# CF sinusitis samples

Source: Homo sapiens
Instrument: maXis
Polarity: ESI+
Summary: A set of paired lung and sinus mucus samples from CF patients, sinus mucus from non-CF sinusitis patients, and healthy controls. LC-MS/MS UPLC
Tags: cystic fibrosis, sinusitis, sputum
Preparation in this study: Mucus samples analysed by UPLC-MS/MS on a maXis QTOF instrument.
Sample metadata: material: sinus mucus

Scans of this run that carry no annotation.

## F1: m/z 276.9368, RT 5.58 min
116.0645 393; 125.9961 303; 135.0827 1000; 140.9966 473; 152.9518 532; 158.9989 303; 162.9389 308; 169.0508 348; 212.9296 368; 212.9557 363; 213.9234 323; 216.0688 318; 216.9373 363; 220.9316 433; 234.9547 856; 236.9493 891; 239.9492 338; 245.0593 373; 249.7549 333; 255.0350 323; 263.9246 378; 269.9193 348

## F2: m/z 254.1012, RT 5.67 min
91.0609 529; 98.9746 731; 107.0898 975; 109.0656 555; 112.9962 664; 117.9957 681; 128.9877 555; 135.0805 899; 140.9878 555; 158.9763 689; 159.0039 714; 169.0491 639; 176.0248 681; 201.9464 538; 204.0362 563; 210.9651 571; 213.9298 597; 216.9308 950; 218.9354 773; 226.9355 622; 234.9394 849; 236.9507 1000

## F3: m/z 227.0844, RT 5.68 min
94.9822 627; 114.9600 527; 123.0446 555; 127.0236 573; 133.0670 518; 135.0810 509; 140.0506 527; 140.9594 563; 142.1593 536; 142.9792 1000; 149.0099 609; 156.9428 527; 159.0516 527; 160.9245 555; 164.0831 582; 165.9673 600; 169.0065 591; 182.9328 618; 191.9530 782; 193.9609 627; 200.9521 573; 221.1091 609

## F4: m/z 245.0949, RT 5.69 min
105.0678 349; 107.0857 710; 109.0988 227; 110.9735 510; 112.0496 217; 124.9909 335; 127.0101 217; 128.9893 247; 132.9316 214; 135.0808 1000; 140.9848 566; 143.0017 368; 146.0487 207; 148.9880 220; 156.0455 513; 163.0497 217; 172.0420 250; 173.0103 293; 177.0455 217; 203.9168 230; 210.9333 214; 239.9364 217

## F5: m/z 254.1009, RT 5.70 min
116.0023 508; 128.0349 475; 134.9377 524; 135.0831 861; 140.9848 492; 143.9971 451; 145.0427 517; 148.8763 615; 163.1081 549; 164.9178 524; 167.0691 623; 185.9057 533; 213.9210 484; 220.9316 533; 221.9310 926; 222.9774 565; 226.0250 533; 230.9306 894; 234.9386 1000; 234.9611 558; 236.9498 771; 240.9209 623

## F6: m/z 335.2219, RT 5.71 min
135.0233 465; 159.0115 380; 162.0094 401; 174.9755 444; 185.9084 570; 186.9628 380; 198.9372 542; 208.0270 465; 212.9441 366; 214.9206 444; 228.9999 352; 247.8682 401; 248.8656 366; 254.8793 408; 256.8842 373; 259.8761 408; 262.9426 380; 268.8848 352; 274.9033 387; 276.8896 1000; 310.9186 901; 327.8375 373

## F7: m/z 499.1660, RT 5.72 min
98.9763 304; 143.0006 385; 206.0939 208; 251.0545 297; 259.0628 244; 277.0987 198; 296.9588 254; 297.0274 230; 325.9161 208; 340.8870 205; 348.8552 194; 374.9368 237; 387.8362 208; 391.0095 240; 403.7961 205; 413.3622 194; 437.1924 1000; 437.8250 226; 447.8309 240; 453.1635 216; 471.1630 212; 495.2817 226

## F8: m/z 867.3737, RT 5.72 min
101.0702 108; 120.0802 137; 231.1008 116; 235.1575 140; 255.1495 106; 299.2128 116; 319.1430 120; 338.1842 120; 416.1508 118; 437.1918 176; 453.1703 1000; 454.1809 429; 455.1721 181; 523.8561 128; 574.2635 108; 596.2318 111; 617.1875 113; 667.2244 142; 680.3875 111; 681.3430 133; 713.6766 101; 722.8132 106

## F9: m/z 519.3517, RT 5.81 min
279.0368 107; 339.9814 140; 344.1208 123; 357.9503 111; 358.8885 136; 361.8921 113; 362.9567 134; 372.1251 150; 375.3570 146; 380.8211 121; 386.9587 136; 412.8324 111; 418.9365 117; 440.2319 111; 446.8333 109; 453.1575 111; 455.3080 109; 461.3026 138; 465.3466 117; 474.8149 188; 517.1770 134; 519.3550 1000

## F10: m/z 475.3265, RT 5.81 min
123.0402 154; 203.0198 157; 222.0393 194; 255.0859 140; 271.0921 146; 275.0155 140; 277.0921 180; 278.8739 146; 336.8533 166; 336.9008 177; 357.8750 154; 360.8214 146; 367.8911 209; 373.2431 143; 374.1665 169; 384.1685 146; 393.8679 197; 415.8261 183; 419.3888 160; 427.8638 143; 437.2069 206; 475.3294 1000

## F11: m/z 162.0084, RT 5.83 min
88.9518 519; 101.9464 279; 103.0486 272; 108.9596 468; 116.9280 418; 120.0213 354; 121.0308 120; 122.0202 316; 133.0716 367; 134.0991 696; 134.9407 1000; 135.1043 323; 152.9444 304; 156.9852 405

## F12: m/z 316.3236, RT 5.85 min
106.0861 1000; 128.9825 312; 137.0357 359; 149.0633 382; 152.9494 282; 154.9892 365; 163.0547 376; 176.9396 365; 190.9157 577; 193.9027 447; 194.9100 312; 196.0759 412; 199.9350 323; 235.0934 382; 235.8967 329; 240.8591 288; 260.9166 318; 265.1384 288; 278.9138 312; 293.8938 465; 304.9270 329; 316.3264 541
